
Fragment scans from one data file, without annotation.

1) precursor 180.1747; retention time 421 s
**large [>40%]** 163.148
**medium [10-40%]** 180.175 107.086
**small [<10%]** 121.101 93.070
